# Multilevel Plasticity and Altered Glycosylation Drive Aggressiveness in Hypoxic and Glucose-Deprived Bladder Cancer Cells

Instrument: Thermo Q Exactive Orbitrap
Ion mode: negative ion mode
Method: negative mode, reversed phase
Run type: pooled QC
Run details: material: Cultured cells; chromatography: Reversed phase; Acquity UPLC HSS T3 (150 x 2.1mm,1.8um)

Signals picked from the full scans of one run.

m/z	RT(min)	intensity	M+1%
211.0978	4.25	9.6e5	13
183.0045	4.36	7.3e5	-
242.1767	4.38	1.5e7	14
180.9187	4.38	1.1e6	-
224.9091	4.43	5.9e6	-
171.1024	4.43	2.0e6	10
104.9271	4.45	7.1e5	-
194.9053	4.45	7.1e5	-
357.0629	4.49	1.5e6	19
401.0892	4.53	8.2e5	19
351.2190	4.69	1.4e6	19
195.9060	4.69	1.1e6	-
320.8874	4.82	2.8e6	-
146.9381	4.86	6.6e6	-
240.9114	4.88	3.1e6	-
251.0966	4.91	3.0e6	10
173.1181	4.97	9.2e5	12
337.8778	4.99	7.2e5	-
209.0855	5.08	1.6e6	9
236.9797	5.08	1.0e6	6
221.0823	5.10	1.5e6	12
174.9559	5.15	1.4e7	-
484.2698	5.24	1.1e7	23
501.2602	5.24	9.0e5	-
474.2410	5.24	7.5e5	-
223.9123	5.24	7.3e5	-
299.1986	5.34	2.0e6	18
484.2693	5.43	8.2e7	23
501.2600	5.43	5.6e6	21
474.2410	5.43	4.8e6	20
424.2485	5.43	2.7e6	23
923.5421	5.43	2.5e6	42
584.1950	5.43	2.0e6	26
143.8646	5.43	1.8e6	-
136.9092	5.43	1.5e6	-
552.2576	5.43	1.3e6	26
123.9012	5.43	1.2e6	-
230.9565	5.43	7.7e5	-
197.8899	5.45	6.0e6	-
207.9188	5.45	2.8e6	-
153.8995	5.45	2.4e6	-
152.9780	5.45	2.0e6	-
199.8869	5.45	1.9e6	-
614.2283	5.45	1.9e6	25
630.2008	5.45	1.8e6	26
126.8802	5.45	1.7e6	-
180.8995	5.45	1.6e6	-
191.8550	5.45	1.6e6	-
172.8676	5.45	1.3e6	-
163.9284	5.45	1.3e6	-
128.8773	5.45	1.1e6	-
180.9732	5.45	1.0e6	-
155.8966	5.45	7.4e5	-
185.8656	5.47	1.0e6	-
141.8675	5.50	2.8e6	3
239.0602	5.50	1.2e6	-
355.0300	5.50	9.4e5	21
294.9832	5.50	8.1e5	-
214.8802	5.52	1.6e7	-
187.8610	5.52	1.6e7	-
189.8580	5.52	1.0e7	-
241.8995	5.52	6.4e6	-
216.8773	5.52	5.2e6	2
168.8867	5.52	3.3e6	2
122.8934	5.52	1.2e6	-
212.8849	5.52	1.0e6	-
240.9028	5.80	8.5e5	-
143.1072	5.85	7.2e5	-
293.1770	6.00	1.0e6	21
189.9314	6.07	1.7e6	-
158.9781	6.38	2.5e6	-
145.9412	6.38	1.4e6	-
174.9558	6.47	1.5e7	-
164.9269	6.47	1.8e6	-
239.1294	6.51	2.1e6	13
304.9153	6.53	1.4e6	-
146.9608	6.53	1.0e6	-
327.2300	6.58	9.6e5	19
459.2042	6.60	1.8e6	27
287.0823	6.62	1.9e6	12
303.0546	6.62	1.5e6	11
157.1229	6.62	1.4e6	10
194.0822	6.71	2.8e6	11
116.9277	6.73	2.2e6	-
242.0828	6.77	4.3e6	13
191.9462	6.88	3.1e6	-
141.8675	7.00	2.5e6	-
255.2337	7.00	1.2e6	15
444.3347	7.00	7.9e5	23
210.8675	7.11	1.0e6	-
524.2801	7.15	2.2e6	31
500.2801	7.17	3.1e6	28
162.8387	7.19	5.3e6	-
588.3330	7.22	1.3e6	32
146.9611	7.30	9.8e5	-
313.0797	7.37	1.5e6	-
301.0980	7.37	7.7e5	-
171.1388	7.37	7.7e5	14
526.2958	7.44	1.7e6	29
208.9366	7.50	7.7e5	-
